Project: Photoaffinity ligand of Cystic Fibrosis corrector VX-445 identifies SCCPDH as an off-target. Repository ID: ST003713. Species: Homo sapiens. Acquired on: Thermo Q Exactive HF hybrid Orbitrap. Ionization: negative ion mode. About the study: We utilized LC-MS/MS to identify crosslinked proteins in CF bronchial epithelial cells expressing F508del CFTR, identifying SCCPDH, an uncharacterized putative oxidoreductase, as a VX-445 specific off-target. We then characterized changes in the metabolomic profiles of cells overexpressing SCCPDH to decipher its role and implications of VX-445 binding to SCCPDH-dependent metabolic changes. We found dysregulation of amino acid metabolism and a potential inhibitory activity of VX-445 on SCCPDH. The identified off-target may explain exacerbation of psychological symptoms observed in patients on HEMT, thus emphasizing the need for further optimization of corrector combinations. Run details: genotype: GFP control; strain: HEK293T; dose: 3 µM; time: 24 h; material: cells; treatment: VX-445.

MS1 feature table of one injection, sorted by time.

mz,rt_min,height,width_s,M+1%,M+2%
337.029,3.90,3.9e4,19,-,-
333.018,3.90,3.5e4,19,-,-
129.975,3.90,2.4e4,21,-,-
180.972,3.90,3.0e4,13,-,-
171.007,3.91,2.3e4,17,-,-
120.990,3.91,2.3e4,18,-,-
132.990,3.93,2.3e4,18,-,-
248.960,3.93,2.5e4,11,-,-
190.928,3.94,1.4e5,23,-,-
159.007,3.94,3.1e4,14,-,-
146.923,3.94,3.1e4,28,-,-
189.931,3.94,2.3e4,19,-,-
281.136,3.94,2.1e4,16,-,-
95.025,3.95,2.3e4,20,-,-
170.996,3.95,2.2e4,9,-,-
146.938,3.96,8.5e4,28,-,-
98.907,3.96,3.2e4,14,-,-
200.998,3.96,2.9e4,37,-,-
212.998,3.96,2.6e4,9,-,-
529.030,3.96,2.5e4,16,-,-
102.948,3.96,2.2e4,17,-,-
144.029,3.96,2.4e4,5,-,-
248.999,3.96,2.3e4,24,-,-
141.980,3.96,2.2e4,10,-,-
174.955,3.96,2.1e4,21,-,-
136.861,3.97,3.1e4,12,-,-
214.993,3.97,2.7e4,17,-,-
135.006,3.97,2.6e4,19,-,-
214.152,3.97,2.4e4,13,-,-
173.002,3.97,2.4e4,19,-,-
215.023,3.97,1.2e5,11,-,-
209.004,3.97,5.6e4,18,-,-
152.996,3.97,5.4e4,24,-,-
176.998,3.97,5.4e4,18,-,-
115.020,3.97,3.0e4,15,-,-
236.999,3.97,3.0e4,17,-,-
401.042,3.97,2.1e4,15,-,-
579.028,3.97,2.1e4,17,-,-
136.862,3.98,9.7e4,16,-,-
144.041,3.98,5.0e4,18,-,-
